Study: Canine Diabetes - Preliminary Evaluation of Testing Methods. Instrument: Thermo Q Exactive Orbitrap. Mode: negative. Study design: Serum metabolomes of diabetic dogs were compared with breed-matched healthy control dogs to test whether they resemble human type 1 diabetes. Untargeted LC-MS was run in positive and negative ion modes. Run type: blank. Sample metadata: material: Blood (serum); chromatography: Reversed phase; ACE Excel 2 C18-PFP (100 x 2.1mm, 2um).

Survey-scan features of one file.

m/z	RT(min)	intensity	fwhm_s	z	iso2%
794.5444	16.66	3.1e4	2	-	-
225.7955	16.67	3.3e4	1	-	-
315.0752	16.67	6.2e4	4	-	-
116.8965	16.68	1.2e5	2	-	-
91.0216	16.68	4.3e4	4	-	-
655.1586	16.68	1.4e5	3	1	39
240.0601	16.69	3.5e4	14	-	-
116.9617	16.71	1.4e5	33	-	-
816.5759	16.71	4.0e4	9	-	-
184.0628	16.71	3.7e4	2	-	-
284.8411	16.72	3.4e4	5	-	-
99.9253	16.72	2.8e5	10	-	-
133.0406	16.73	3.2e4	2	-	-
83.9301	16.73	3.1e4	3	-	-
93.0203	16.75	4.6e4	4	-	-
88.0035	16.75	3.5e4	3	-	-
902.5223	16.76	1.2e5	48	-	-
219.8534	16.76	5.5e4	16	-	-
117.0606	16.76	4.6e4	2	-	-
174.8634	16.76	1.1e5	190	-	-
90.0092	16.77	4.9e4	1	-	-
99.9253	16.77	2.7e5	1	-	-
882.6167	16.77	7.9e4	39	-	-
794.5479	16.77	3.8e4	3	-	-
840.6088	16.77	3.1e4	6	1	-
193.9322	16.77	3.9e4	17	-	-
924.5895	16.78	4.1e4	12	-	-
118.9922	16.78	6.0e4	135	-	-
141.0669	16.78	5.2e4	23	-	-
220.8489	16.79	1.3e5	196	-	-
806.5820	16.79	5.0e4	40	-	-
812.5814	16.79	4.0e4	1	-	-
257.8450	16.79	8.7e4	143	-	-
929.5312	16.80	3.2e4	1	-	-
185.9159	16.80	8.6e4	199	-	-
175.8871	16.80	3.5e4	13	-	-
116.7960	16.80	3.4e4	2	-	-
429.3044	16.80	3.4e4	7	-	-
163.9312	16.80	3.2e4	3	-	-
182.9211	16.81	6.7e4	90	-	-
128.9285	16.81	5.1e4	18	-	-
264.8589	16.81	5.0e4	27	-	-
99.9253	16.81	3.0e5	4	-	-
184.8967	16.81	7.7e4	25	-	-
96.9693	16.81	4.4e4	13	-	-
903.5242	16.82	7.2e4	48	-	-
196.9215	16.82	6.1e4	78	-	-
94.9248	16.82	3.1e4	2	-	-
144.0315	16.82	3.7e4	4	-	-
926.5218	16.84	2.7e5	129	-	-
138.8905	16.84	1.3e5	28	-	-
857.6044	16.84	1.6e5	144	1	-
93.0203	16.85	6.0e4	6	-	-
288.8366	16.85	3.7e4	3	-	-
137.8979	16.85	3.2e4	6	-	-
509.1239	16.86	6.1e4	20	-	-
102.9377	16.86	5.4e4	16	-	-
174.8869	16.86	2.6e5	29	-	-
99.9253	16.87	3.0e5	2	-	-
163.8973	16.87	1.2e5	24	-	-
833.6061	16.87	7.4e4	25	-	-
98.9389	16.87	2.2e5	18	-	-
169.8340	16.87	2.0e5	20	-	-
102.9328	16.87	1.9e5	146	-	-
153.8684	16.87	1.1e5	21	-	-
168.9893	16.87	5.5e4	24	-	-
116.8960	16.88	1.5e5	10	-	-
137.8917	16.88	1.3e5	22	-	-
155.8656	16.88	6.8e4	19	-	-
201.9061	16.88	5.7e4	22	-	-
170.9442	16.88	3.9e4	9	-	-
194.9056	16.88	2.2e5	29	-	-
119.9076	16.88	1.0e5	22	-	-
158.9408	16.88	6.2e4	20	-	-
150.9343	16.88	4.2e4	8	-	-
141.9237	16.88	2.1e5	108	-	-
99.9253	16.89	2.9e5	2	-	-
82.9714	16.89	7.4e4	27	-	-
137.9668	16.89	3.7e4	20	-	-
137.9864	16.89	5.1e4	21	-	-
197.8078	16.89	4.3e4	13	-	-
182.9884	16.89	7.1e4	39	-	-
876.5061	16.89	4.5e4	22	-	-
195.9056	16.89	4.4e4	14	-	-
952.5337	16.89	3.6e4	6	-	-
212.9107	16.90	1.2e5	21	-	-
845.5654	16.90	8.6e4	65	-	-
899.5822	16.90	4.1e4	20	-	-
195.8109	16.90	3.4e4	2	-	-
821.5663	16.90	3.3e4	3	-	-
212.9790	16.90	5.7e4	23	-	-
162.9823	16.90	1.9e5	44	-	-
311.1686	16.90	3.2e4	7	-	-
121.9047	16.90	3.1e4	8	-	-
844.5621	16.91	1.6e5	68	-	-
182.8999	16.91	1.2e5	26	-	-
328.9035	16.91	7.9e4	73	-	-
804.5756	16.91	3.1e5	60	1	-
872.5695	16.91	3.5e4	3	1	-
880.6072	16.91	2.5e5	45	-	-
